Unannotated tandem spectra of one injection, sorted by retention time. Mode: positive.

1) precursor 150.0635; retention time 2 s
105.0341 / 999; 77.0406 / 255; 95.0493 / 120; 106.0366 / 116; 80.9922 / 34; 81.0352 / 33

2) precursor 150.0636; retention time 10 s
105.0351 / 999; 77.0392 / 275; 95.0512 / 184; 106.0396 / 114; 90.9051 / 85; 78.0430 / 41

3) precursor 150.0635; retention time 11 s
105.0342 / 999; 77.0405 / 260; 95.0509 / 107; 106.0355 / 82; 84.9569 / 31

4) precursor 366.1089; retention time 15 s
203.0528 / 999; 185.0421 / 272; 366.1092 / 87; 204.0560 / 81; 187.0794 / 21

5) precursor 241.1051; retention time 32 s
105.0345 / 999; 163.0741 / 189; 155.0000 / 108; 106.0380 / 102; 95.0509 / 99; 129.0225 / 78; 137.0195 / 74; 131.0032 / 68; 191.0211 / 66; 84.9618 / 61

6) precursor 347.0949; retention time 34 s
347.0945 / 999; 303.0645 / 140; 243.0461 / 132; 155.0031 / 66; 170.9964 / 62; 133.0181 / 57; 191.0254 / 56; 171.0299 / 48; 176.0828 / 47; 289.0876 / 46

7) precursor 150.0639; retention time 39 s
105.0352 / 999; 77.0407 / 273; 95.0511 / 132; 102.9260 / 59; 99.0063 / 42; 78.0395 / 39; 79.0572 / 39; 150.0607 / 38; 122.0209 / 36

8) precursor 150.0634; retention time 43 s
105.0348 / 999; 77.0400 / 280; 95.0515 / 76; 122.0179 / 45; 81.0356 / 38; 105.0012 / 38; 100.9920 / 31

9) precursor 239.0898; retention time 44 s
105.0354 / 999; 163.0759 / 176; 106.0377 / 147; 149.0136 / 79; 81.0726 / 69; 207.0630 / 69; 196.0620 / 62; 173.0125 / 59; 197.0138 / 58; 164.0748 / 56

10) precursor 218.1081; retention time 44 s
112.9925 / 999; 215.0239 / 678; 218.1085 / 581; 105.0348 / 578; 197.0122 / 463; 115.0065 / 457; 131.0039 / 424; 96.9963 / 336; 133.0183 / 312; 171.0348 / 307

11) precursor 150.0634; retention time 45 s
105.0348 / 999; 95.0497 / 172; 77.0394 / 97; 106.0380 / 65; 81.0348 / 50; 104.0484 / 37; 78.0437 / 34; 129.0209 / 32; 70.9442 / 31

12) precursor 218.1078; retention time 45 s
112.9921 / 999; 131.0026 / 743; 149.0153 / 730; 215.0227 / 645; 197.0165 / 631; 142.1215 / 525; 84.9599 / 426; 133.0191 / 382; 105.0348 / 365; 189.0422 / 355

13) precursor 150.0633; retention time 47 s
105.0348 / 999; 77.0403 / 298; 95.0501 / 97; 81.0347 / 63; 106.0370 / 62; 99.0034 / 39; 130.0690 / 36

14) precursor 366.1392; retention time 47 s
233.0793 / 999; 157.0820 / 211; 191.0588 / 125; 209.0719 / 100; 366.1436 / 97; 234.0828 / 64; 173.0114 / 61; 171.0338 / 59; 163.0272 / 53; 160.9997 / 49

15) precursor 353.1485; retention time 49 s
219.0543 / 999; 191.0591 / 914; 237.0636 / 602; 209.0700 / 480; 173.0485 / 392; 133.0182 / 250; 115.0073 / 247; 189.0442 / 237; 171.0317 / 216; 192.0617 / 155

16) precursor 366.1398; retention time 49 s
233.0792 / 999; 157.0836 / 214; 234.0826 / 113; 191.0599 / 70; 207.0615 / 50; 105.0357 / 49; 247.0160 / 48; 173.0473 / 46; 189.0435 / 46; 219.0511 / 38

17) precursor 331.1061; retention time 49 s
149.0600 / 999; 105.0338 / 358; 157.0832 / 112; 150.0638 / 102; 209.0693 / 50; 189.0431 / 47; 171.0338 / 38; 215.0202 / 36; 191.0583 / 31; 287.1121 / 29

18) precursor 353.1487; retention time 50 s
219.0538 / 999; 191.0595 / 691; 209.0695 / 616; 237.0644 / 579; 173.0496 / 356; 133.0186 / 297; 171.0343 / 214; 189.0439 / 203; 207.0556 / 197; 115.0074 / 164

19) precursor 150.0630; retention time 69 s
105.0357 / 999; 77.0397 / 366; 95.0495 / 185; 106.0401 / 155; 93.0337 / 56; 99.0031 / 55; 79.0021 / 50; 97.0086 / 48; 80.9960 / 47

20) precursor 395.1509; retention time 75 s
217.0751 / 999; 233.0784 / 778; 199.0650 / 723; 235.0865 / 283; 181.0536 / 255; 253.0514 / 237; 183.0987 / 172; 235.0403 / 116; 234.0822 / 96; 218.0791 / 88

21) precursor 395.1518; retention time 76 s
217.0752 / 999; 233.0792 / 732; 199.0641 / 683; 235.0849 / 295; 181.0528 / 232; 253.0534 / 214; 183.0993 / 176; 235.0416 / 151; 341.1662 / 119; 234.0813 / 114

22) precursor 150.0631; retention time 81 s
105.0340 / 999; 77.0391 / 161; 95.0505 / 114; 106.0380 / 94; 150.0630 / 67; 137.0238 / 62; 138.0329 / 57; 72.9396 / 52; 79.0564 / 52; 106.0673 / 50

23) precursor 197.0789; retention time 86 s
107.0509 / 999; 93.0587 / 313; 94.0676 / 118; 174.9710 / 95; 77.0394 / 65; 140.0496 / 59; 137.0588 / 58; 156.9753 / 57; 135.0783 / 56; 106.0662 / 50

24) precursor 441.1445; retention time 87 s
233.0793 / 999; 204.0437 / 151; 267.0567 / 119; 441.1429 / 111; 234.0812 / 103; 285.0630 / 101; 199.0629 / 77; 94.0656 / 74; 215.0259 / 73; 303.0307 / 71

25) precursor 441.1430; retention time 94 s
233.0780 / 999; 441.1439 / 182; 204.0450 / 165; 225.1095 / 142; 124.0878 / 108; 108.0461 / 85; 156.0124 / 78; 285.0644 / 60; 186.0361 / 58; 122.0727 / 53

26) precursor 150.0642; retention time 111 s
105.0350 / 999; 77.0391 / 385; 95.0499 / 191; 106.0382 / 181; 137.0617 / 78; 94.0434 / 70; 106.0638 / 50; 93.0577 / 40; 90.9039 / 37

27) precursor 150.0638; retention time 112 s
105.0344 / 999; 77.0394 / 198; 95.0506 / 143; 106.0363 / 100; 79.0544 / 53; 93.0302 / 45; 81.0354 / 38; 137.0585 / 38; 134.9343 / 34; 122.0216 / 33

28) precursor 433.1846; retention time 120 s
233.0788 / 999; 223.0954 / 331; 225.1096 / 164; 234.0826 / 161; 224.0993 / 51; 235.0848 / 42; 261.1069 / 40; 239.0567 / 38; 257.0720 / 24

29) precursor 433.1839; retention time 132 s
233.0788 / 999; 223.0942 / 261; 234.0823 / 141; 225.1111 / 84; 235.0876 / 34; 257.0695 / 33; 224.0992 / 24; 261.1115 / 23

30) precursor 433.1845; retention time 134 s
233.0786 / 999; 223.0946 / 216; 225.1112 / 148; 234.0834 / 120; 224.0983 / 36; 239.0583 / 30; 226.1163 / 20; 257.0693 / 20

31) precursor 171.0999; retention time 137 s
111.0089 / 999; 141.0551 / 340; 126.0327 / 280; 127.0334 / 96; 112.0113 / 89; 84.9613 / 81; 68.9984 / 69; 90.9043 / 61; 113.0131 / 40; 81.0356 / 33

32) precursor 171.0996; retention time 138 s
111.0085 / 999; 126.0314 / 255; 141.0548 / 175; 68.9993 / 102; 108.0223 / 84; 65.0413 / 76; 112.0101 / 73; 124.0165 / 67; 110.0373 / 61; 151.0416 / 61

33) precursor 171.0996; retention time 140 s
111.0086 / 999; 141.0553 / 369; 65.0402 / 211; 68.9990 / 203; 126.0318 / 202; 151.0397 / 166; 112.0103 / 112; 108.0211 / 110; 110.0369 / 89; 93.0351 / 73

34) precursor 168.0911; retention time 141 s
111.0082 / 999; 126.0310 / 314; 141.0560 / 304; 65.0413 / 175; 151.0390 / 171; 110.0364 / 169; 109.0278 / 156; 68.9991 / 152; 84.9613 / 115; 108.0226 / 88

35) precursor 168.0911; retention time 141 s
111.0088 / 999; 126.0322 / 411; 141.0567 / 364; 65.0404 / 219; 151.0401 / 213; 84.9599 / 202; 110.0352 / 163; 68.9993 / 142; 70.9821 / 133; 112.0110 / 125

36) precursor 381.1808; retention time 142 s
233.0747 / 999; 171.0995 / 474; 251.0820 / 321; 205.0739 / 287; 223.0860 / 245; 187.0651 / 112; 234.0789 / 104; 147.0334 / 90; 235.0923 / 85; 151.0416 / 79

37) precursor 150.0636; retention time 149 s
105.0347 / 999; 95.0494 / 136; 77.0407 / 125; 106.0366 / 78; 150.0617 / 48

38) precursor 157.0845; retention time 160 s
157.0840 / 999; 128.0625 / 912; 72.9390 / 418; 129.0702 / 396; 154.0664 / 328; 90.9471 / 261; 102.0479 / 230; 149.0598 / 227; 104.0528 / 222

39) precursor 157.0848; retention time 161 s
128.0627 / 999; 157.0841 / 869; 129.0680 / 408; 97.0291 / 403; 125.0234 / 384; 72.9395 / 286; 72.9906 / 268; 96.0484 / 244; 115.0099 / 225; 130.0702 / 223

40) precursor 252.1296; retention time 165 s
252.1273 / 999; 151.0758 / 674; 191.1584 / 511; 123.0799 / 434; 219.1518 / 431; 237.1637 / 384; 173.0971 / 338; 206.1333 / 320; 179.0681 / 297; 234.1513 / 284

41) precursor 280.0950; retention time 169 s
124.0880 / 999; 108.0456 / 604; 204.0446 / 584; 156.0123 / 520; 186.0340 / 356; 92.0509 / 255; 213.1144 / 206; 122.0726 / 99; 125.0907 / 79; 205.0468 / 45

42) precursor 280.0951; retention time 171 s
124.0881 / 999; 108.0456 / 621; 204.0446 / 512; 156.0123 / 462; 186.0341 / 329; 92.0509 / 268; 213.1144 / 200; 122.0724 / 91; 125.0905 / 77; 95.0618 / 50

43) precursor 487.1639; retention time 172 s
301.0739 / 999; 209.0792 / 340; 302.0760 / 178; 303.0709 / 48; 241.1426 / 43; 210.0827 / 34; 281.1375 / 32; 211.0939 / 27; 226.0265 / 25

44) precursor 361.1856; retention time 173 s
303.1429 / 999; 361.1834 / 365; 304.1443 / 138; 163.0768 / 125; 105.0351 / 69; 245.0724 / 54; 137.0608 / 36; 93.0712 / 32; 303.0747 / 29; 139.0790 / 25

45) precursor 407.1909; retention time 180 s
407.1914 / 999; 349.1840 / 269; 233.0761 / 60; 167.0712 / 58; 151.0400 / 49; 350.1924 / 40; 215.0588 / 39; 223.0966 / 32; 197.0471 / 31; 351.1941 / 27

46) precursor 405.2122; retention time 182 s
347.1699 / 999; 405.2127 / 495; 348.1749 / 150; 349.1793 / 38

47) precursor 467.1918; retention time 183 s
467.1903 / 999; 283.1535 / 277; 281.1362 / 250; 267.1586 / 241; 225.1133 / 198; 265.1433 / 127; 239.1264 / 101; 233.0784 / 94; 183.0672 / 91; 265.1074 / 83

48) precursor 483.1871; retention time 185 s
483.1854 / 999; 251.1281 / 166; 137.0621 / 122; 283.1534 / 120; 253.1067 / 117; 239.1255 / 117; 281.1348 / 90; 225.1115 / 86; 481.2208 / 74; 297.1181 / 66

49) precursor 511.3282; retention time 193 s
267.1590 / 999; 265.1432 / 291; 307.1550 / 166; 268.1623 / 145; 283.1517 / 99; 281.1385 / 71; 269.1376 / 70; 307.1148 / 55; 309.1329 / 52; 279.1197 / 43

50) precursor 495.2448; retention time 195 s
495.2456 / 999; 267.1589 / 189; 437.2389 / 189; 251.1266 / 144; 279.1413 / 135; 265.1455 / 112; 283.1552 / 108; 153.0216 / 62; 249.1087 / 50; 267.1187 / 49

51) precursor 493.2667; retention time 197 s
435.2238 / 999; 267.1591 / 947; 493.2669 / 758; 281.1389 / 583; 265.1073 / 353; 251.1263 / 240; 283.1576 / 186; 265.1445 / 181; 268.1626 / 142; 436.2239 / 134

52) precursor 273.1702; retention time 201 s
273.1700 / 999; 271.1545 / 194; 208.1717 / 77; 226.1835 / 29; 133.1053 / 18; 149.0978 / 18; 247.0891 / 17; 177.0932 / 17; 163.1140 / 16; 229.0747 / 15

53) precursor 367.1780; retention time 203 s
218.1318 / 999; 236.1416 / 947; 367.1775 / 567; 148.0525 / 277; 365.1562 / 223; 365.1944 / 194; 219.1332 / 124; 237.1445 / 96; 181.0516 / 89; 351.2155 / 86

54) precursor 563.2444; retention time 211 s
319.1106 / 999; 301.0999 / 673; 263.0845 / 290; 245.0732 / 220; 227.0621 / 130; 320.1140 / 128; 302.1037 / 86; 563.2453 / 79; 267.1599 / 59; 305.1396 / 42

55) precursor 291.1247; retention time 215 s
291.1238 / 999; 289.1080 / 57; 245.0704 / 56; 137.1004 / 51; 123.0827 / 49; 227.0635 / 47; 109.1029 / 42; 215.0621 / 41; 167.1124 / 40; 197.0482 / 39

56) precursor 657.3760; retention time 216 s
657.3741 / 999; 471.2321 / 251; 469.2158 / 175; 470.2215 / 58; 467.1958 / 48; 393.1938 / 43; 472.2363 / 38; 415.1700 / 35; 453.2226 / 29; 341.1669 / 26

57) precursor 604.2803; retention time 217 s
415.1697 / 999; 263.0840 / 511; 245.0732 / 356; 416.1733 / 203; 227.0625 / 193; 264.0876 / 55; 433.1805 / 51; 417.1735 / 38; 246.0765 / 36; 281.0948 / 32

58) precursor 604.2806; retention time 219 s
415.1695 / 999; 263.0840 / 596; 245.0733 / 372; 416.1725 / 194; 227.0625 / 194; 307.1556 / 71; 433.1802 / 61; 264.0876 / 59; 417.1762 / 45; 281.0966 / 41

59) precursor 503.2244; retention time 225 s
289.1008 / 999; 271.0907 / 353; 245.0737 / 313; 263.0841 / 311; 500.2066 / 203; 227.0628 / 158; 290.1020 / 145; 307.1110 / 125; 503.2245 / 89; 501.2089 / 78

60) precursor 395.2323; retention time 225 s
393.1950 / 999; 89.0622 / 467; 133.0880 / 460; 215.1316 / 418; 151.0419 / 230; 262.1598 / 223; 149.0987 / 204; 233.0822 / 197; 107.0508 / 191; 245.0745 / 186

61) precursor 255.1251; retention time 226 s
105.0363 / 999; 95.0886 / 237; 107.0518 / 237; 133.1056 / 159; 97.0668 / 154; 175.1156 / 141; 197.0132 / 140; 185.0236 / 124; 160.9939 / 123; 163.0312 / 117

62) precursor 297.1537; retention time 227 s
133.0676 / 999; 179.0055 / 699; 215.0271 / 638; 197.0162 / 617; 160.9948 / 502; 107.0523 / 465; 105.0356 / 370; 105.0722 / 220; 135.0831 / 176; 149.0627 / 172

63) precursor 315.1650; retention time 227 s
107.0519 / 999; 133.0677 / 648; 149.0626 / 447; 105.0362 / 364; 105.0724 / 117; 215.0264 / 85; 134.0716 / 72; 108.0550 / 67; 160.9937 / 61; 197.0166 / 51

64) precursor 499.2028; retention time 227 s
267.0594 / 999; 285.0695 / 944; 215.0272 / 566; 233.0831 / 523; 197.0166 / 467; 291.1263 / 435; 261.0472 / 432; 305.0345 / 429; 268.0625 / 330; 249.0488 / 329

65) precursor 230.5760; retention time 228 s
105.0363 / 999; 197.0160 / 564; 215.0269 / 524; 179.0055 / 490; 160.9944 / 450; 149.0631 / 403; 106.0395 / 111; 150.0661 / 80; 165.9971 / 77; 184.0085 / 73

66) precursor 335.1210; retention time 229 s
105.0364 / 999; 230.0745 / 881; 215.0272 / 480; 197.0165 / 479; 267.0592 / 457; 285.0701 / 415; 179.0055 / 409; 160.9947 / 385; 163.0314 / 261; 149.0631 / 240

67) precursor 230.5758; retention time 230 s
105.0365 / 999; 197.0164 / 662; 215.0273 / 612; 179.0054 / 596; 160.9947 / 502; 149.0630 / 411; 106.0397 / 116; 77.0415 / 101; 147.9862 / 91; 184.0083 / 85

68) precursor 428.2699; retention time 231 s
105.0361 / 999; 89.0629 / 779; 133.0880 / 522; 229.0500 / 387; 149.0632 / 290; 102.0705 / 285; 273.0779 / 273; 233.0832 / 269; 73.0317 / 267; 230.0752 / 242

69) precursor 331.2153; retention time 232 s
331.2148 / 999; 329.1996 / 102; 105.0364 / 72; 149.0629 / 41; 215.0271 / 27; 197.0161 / 23; 179.0053 / 22; 160.9949 / 22; 230.0739 / 21; 267.0589 / 18

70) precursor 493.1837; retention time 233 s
285.0700 / 999; 301.1016 / 846; 267.0598 / 831; 303.0363 / 555; 263.0856 / 424; 215.0264 / 419; 283.0902 / 419; 197.0160 / 400; 249.0479 / 358; 245.0738 / 315

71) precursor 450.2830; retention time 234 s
89.0623 / 999; 133.0885 / 688; 233.0816 / 606; 73.0318 / 256; 149.0630 / 253; 177.1151 / 237; 433.2290 / 233; 257.0750 / 225; 102.0705 / 218; 80.0576 / 207

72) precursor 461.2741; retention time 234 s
251.1664 / 999; 233.0832 / 903; 133.0893 / 880; 89.0629 / 759; 177.1158 / 405; 253.1434 / 366; 249.1511 / 292; 167.1095 / 201; 289.1001 / 177; 102.0698 / 151

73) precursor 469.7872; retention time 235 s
467.2670 / 999; 261.1143 / 776; 233.0827 / 465; 468.2755 / 326; 133.0878 / 299; 177.1152 / 188; 263.1294 / 168; 89.0625 / 163; 449.2557 / 135; 149.0616 / 131

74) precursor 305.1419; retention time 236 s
305.1417 / 999; 290.2165 / 184; 197.0156 / 125; 105.0360 / 119; 303.1237 / 111; 288.2009 / 106; 135.1204 / 79; 179.0067 / 74; 272.2034 / 72; 131.0874 / 70

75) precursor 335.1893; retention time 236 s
335.1888 / 999; 333.1740 / 96; 197.0162 / 85; 215.0267 / 83; 235.0949 / 66; 179.0064 / 64; 221.0835 / 63; 150.0664 / 60; 333.2214 / 51; 285.0685 / 50

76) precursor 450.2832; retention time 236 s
233.0818 / 999; 239.1298 / 668; 433.2309 / 459; 275.0857 / 308; 249.1516 / 267; 215.0283 / 230; 257.0723 / 188; 435.2430 / 188; 234.0867 / 184; 448.2857 / 180

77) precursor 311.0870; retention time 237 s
156.0801 / 999; 156.0149 / 389; 108.0473 / 378; 311.0870 / 171; 92.0523 / 151; 245.1079 / 116; 154.0647 / 107; 218.0272 / 91; 173.0618 / 86; 157.0830 / 70

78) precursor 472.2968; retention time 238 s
233.0823 / 999; 261.1152 / 835; 89.0629 / 773; 265.1459 / 646; 133.0892 / 590; 263.1310 / 435; 469.2848 / 350; 177.1156 / 224; 87.0468 / 204; 470.2906 / 190

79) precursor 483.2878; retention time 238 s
133.0897 / 999; 481.2560 / 737; 89.0619 / 649; 177.1161 / 517; 185.0861 / 207; 87.0466 / 185; 139.0787 / 177; 233.0859 / 176; 144.0798 / 173; 285.0705 / 172

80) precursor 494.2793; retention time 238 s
494.2798 / 999; 285.0692 / 240; 491.2688 / 231; 267.0592 / 207; 303.0359 / 108; 491.7712 / 108; 233.0832 / 98; 133.0886 / 95; 89.0632 / 93; 249.0495 / 89

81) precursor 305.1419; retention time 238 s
303.2203 / 999; 288.2021 / 809; 305.1412 / 797; 179.1347 / 497; 302.2181 / 241; 122.0633 / 170; 289.2020 / 158; 105.0344 / 146; 260.2068 / 144; 136.0799 / 140

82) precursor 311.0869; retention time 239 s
156.0800 / 999; 108.0473 / 410; 156.0148 / 377; 92.0524 / 168; 311.0870 / 157; 154.0645 / 123; 245.1082 / 116; 173.0619 / 92; 218.0277 / 79; 157.0829 / 73

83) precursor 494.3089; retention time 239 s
133.0894 / 999; 89.0630 / 902; 285.0698 / 384; 267.0594 / 327; 102.0698 / 318; 177.1165 / 303; 124.0843 / 218; 233.0835 / 217; 303.0344 / 177; 491.2757 / 161

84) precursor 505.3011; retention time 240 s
133.0893 / 999; 89.0627 / 687; 177.1160 / 444; 277.1092 / 190; 144.0804 / 169; 87.0461 / 124; 295.1580 / 105; 102.0703 / 102; 124.0842 / 89; 233.0819 / 85

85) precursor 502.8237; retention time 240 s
133.0889 / 999; 89.0626 / 863; 177.1152 / 360; 277.1115 / 264; 501.2648 / 159; 144.0802 / 155; 87.0459 / 151; 221.1428 / 149; 233.0821 / 145; 471.2561 / 130

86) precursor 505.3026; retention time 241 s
133.0893 / 999; 89.0634 / 914; 177.1163 / 556; 277.1113 / 467; 233.0822 / 399; 295.1595 / 265; 293.1385 / 236; 297.1360 / 236; 144.0798 / 201; 503.2342 / 189

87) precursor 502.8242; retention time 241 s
133.0897 / 999; 233.0828 / 599; 89.0628 / 418; 277.1089 / 413; 177.1166 / 366; 501.2693 / 353; 291.0898 / 249; 295.1576 / 210; 285.0709 / 201; 293.1405 / 184

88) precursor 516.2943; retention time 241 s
516.2933 / 999; 305.1427 / 976; 133.0883 / 543; 89.0626 / 350; 177.1158 / 191; 233.0824 / 170; 306.1451 / 161; 513.2827 / 105; 124.0832 / 103; 307.1544 / 84

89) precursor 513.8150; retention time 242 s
305.1423 / 999; 133.0891 / 520; 89.0622 / 362; 102.0704 / 199; 177.1151 / 170; 306.1448 / 156; 233.0831 / 136; 80.0570 / 109; 303.1253 / 109; 124.0835 / 104

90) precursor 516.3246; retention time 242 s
305.1419 / 999; 133.0893 / 366; 89.0626 / 204; 306.1461 / 176; 102.0707 / 93; 177.1147 / 90; 233.0820 / 76; 307.1520 / 71; 124.0827 / 70; 249.1521 / 44

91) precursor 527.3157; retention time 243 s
133.0889 / 999; 89.0626 / 966; 525.3131 / 372; 525.2806 / 371; 177.1161 / 370; 144.0811 / 334; 319.1564 / 263; 305.1440 / 240; 233.0845 / 221; 166.0942 / 199

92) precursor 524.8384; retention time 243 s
133.0891 / 999; 181.0529 / 880; 89.0626 / 715; 523.2844 / 706; 522.2935 / 416; 177.1158 / 385; 493.2713 / 242; 277.1010 / 226; 522.7940 / 215; 305.1399 / 187

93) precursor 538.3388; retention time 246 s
133.0894 / 999; 89.0621 / 922; 535.2994 / 491; 102.0728 / 318; 177.1156 / 312; 536.3168 / 286; 233.0850 / 247; 87.0473 / 207; 331.1586 / 200; 80.0580 / 194

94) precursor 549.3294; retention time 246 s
337.1124 / 999; 133.0890 / 285; 89.0631 / 247; 338.1147 / 221; 233.0819 / 193; 547.2651 / 114; 144.0807 / 107; 337.1681 / 100; 323.1553 / 94; 547.3071 / 91

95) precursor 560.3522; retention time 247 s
133.0891 / 999; 89.0626 / 928; 102.0706 / 349; 349.1715 / 303; 124.0843 / 283; 177.1170 / 250; 349.2050 / 192; 80.0585 / 172; 351.1844 / 159; 73.0316 / 148

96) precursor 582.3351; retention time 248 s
582.3354 / 999; 133.0898 / 75; 579.3253 / 73; 89.0635 / 42; 177.1169 / 41; 144.0811 / 41; 579.8273 / 41; 580.3267 / 39; 184.0775 / 33; 221.1437 / 18

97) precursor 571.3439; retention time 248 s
184.0782 / 999; 133.0890 / 683; 89.0626 / 444; 177.1160 / 358; 365.1436 / 265; 144.0796 / 227; 104.1100 / 201; 569.3408 / 183; 363.1814 / 179; 361.1678 / 164

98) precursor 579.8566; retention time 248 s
133.0891 / 999; 177.1161 / 750; 89.0630 / 471; 144.0802 / 283; 166.0953 / 213; 124.0843 / 197; 102.0711 / 148; 577.3334 / 146; 577.3018 / 139; 155.1035 / 133

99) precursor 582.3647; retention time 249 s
133.0895 / 999; 89.0627 / 599; 102.0706 / 318; 177.1155 / 296; 124.0839 / 184; 579.3360 / 138; 87.0473 / 124; 184.0776 / 112; 146.0973 / 102; 155.1048 / 91

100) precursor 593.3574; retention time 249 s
133.0890 / 999; 89.0628 / 651; 177.1156 / 542; 144.0801 / 307; 307.1764 / 276; 349.2027 / 275; 283.1770 / 195; 107.0523 / 191; 187.1157 / 168; 383.2115 / 164

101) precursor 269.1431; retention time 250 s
267.1625 / 999; 105.0371 / 393; 149.0627 / 334; 249.1520 / 274; 107.0910 / 273; 119.0888 / 192; 109.1037 / 165; 95.0913 / 164; 121.0684 / 163; 151.1153 / 158

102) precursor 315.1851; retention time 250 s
315.1843 / 999; 149.0630 / 157; 105.0366 / 63; 107.0526 / 20; 255.1622 / 20; 125.0991 / 17; 150.0658 / 16; 169.0907 / 16; 97.0688 / 14; 125.0628 / 13

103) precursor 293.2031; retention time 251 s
101.0629 / 999; 215.0278 / 255; 197.0154 / 253; 291.1621 / 196; 179.0054 / 185; 145.1046 / 170; 160.9962 / 158; 276.2039 / 151; 133.1034 / 145; 123.0828 / 139

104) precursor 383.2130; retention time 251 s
290.2194 / 999; 383.2112 / 709; 123.0453 / 595; 381.2271 / 589; 381.2018 / 574; 167.0733 / 262; 125.0994 / 243; 149.0994 / 243; 137.1003 / 238; 365.2014 / 232

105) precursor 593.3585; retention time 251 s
133.0899 / 999; 227.1321 / 770; 123.0450 / 722; 383.2132 / 712; 245.1442 / 582; 89.0618 / 544; 591.3211 / 514; 177.1166 / 447; 233.0835 / 399; 307.1699 / 381

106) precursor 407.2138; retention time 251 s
407.2133 / 999; 251.1304 / 606; 405.1964 / 323; 389.2006 / 150; 293.1432 / 135; 252.1360 / 90; 346.2462 / 67; 233.1203 / 66; 390.2034 / 65; 123.0843 / 60

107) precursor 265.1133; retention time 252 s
145.0683 / 999; 190.0669 / 913; 173.0635 / 770; 217.0925 / 433; 117.0729 / 418; 115.0581 / 383; 156.0620 / 314; 146.0728 / 142; 191.0713 / 139; 157.0655 / 136

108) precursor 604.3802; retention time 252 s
133.0902 / 999; 89.0629 / 774; 177.1154 / 374; 102.0705 / 310; 124.0822 / 277; 155.1029 / 208; 87.0481 / 173; 184.0782 / 123; 233.0827 / 120; 391.1917 / 112

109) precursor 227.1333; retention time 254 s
105.0380 / 999; 149.0627 / 717; 163.1158 / 679; 93.0736 / 626; 95.0888 / 595; 107.0890 / 539; 145.1049 / 466; 135.1209 / 456; 79.0576 / 382; 121.1041 / 327

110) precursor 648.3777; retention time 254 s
648.3766 / 999; 133.0898 / 395; 89.0630 / 165; 177.1158 / 162; 102.0704 / 76; 124.0835 / 73; 233.0849 / 70; 335.1907 / 56; 144.0802 / 54; 337.1120 / 54

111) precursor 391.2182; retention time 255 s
389.2603 / 999; 391.2186 / 190; 389.2094 / 34; 227.1337 / 32; 373.2041 / 30; 245.1453 / 24; 125.0982 / 22; 251.1322 / 20

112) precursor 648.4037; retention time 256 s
133.0886 / 999; 337.1110 / 541; 89.0625 / 461; 124.0841 / 323; 177.1162 / 281; 102.0701 / 277; 335.1861 / 189; 80.0577 / 182; 365.1972 / 168; 645.3616 / 165

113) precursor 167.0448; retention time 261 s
91.0556 / 999; 104.9332 / 996; 105.0362 / 179; 97.9927 / 167; 79.0566 / 126; 102.0253 / 117; 65.0419 / 107; 119.9433 / 88; 122.9431 / 83; 147.9728 / 73

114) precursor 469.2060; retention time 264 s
469.2061 / 999; 467.2607 / 249; 466.3170 / 152; 467.3203 / 138; 225.0749 / 75; 261.1094 / 72; 449.2535 / 67; 466.2533 / 66; 251.1267 / 57; 209.1174 / 47

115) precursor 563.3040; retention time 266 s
563.3032 / 999; 335.1815 / 164; 323.0928 / 139; 351.1432 / 121; 351.1771 / 104; 355.1176 / 104; 153.0557 / 94; 337.1058 / 80; 561.2980 / 57; 233.0788 / 54

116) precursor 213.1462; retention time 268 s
105.0344 / 999; 149.0600 / 400; 106.0370 / 123; 77.0405 / 59; 150.0633 / 57; 95.0493 / 40; 133.1032 / 23; 135.1161 / 20

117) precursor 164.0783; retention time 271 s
105.0341 / 999; 77.0399 / 194; 95.0495 / 107; 106.0378 / 92

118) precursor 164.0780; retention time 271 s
105.0340 / 999; 77.0396 / 209; 95.0496 / 124; 106.0371 / 73

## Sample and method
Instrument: maXis
Study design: Test of swab sampling for the International Space Station project. Swabs were loaded at different dose levels and compared with transfer controls, plate blanks and pooled QC samples.
This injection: material: swab
Study: International Space Station Swab Testing - Maxis
Accession: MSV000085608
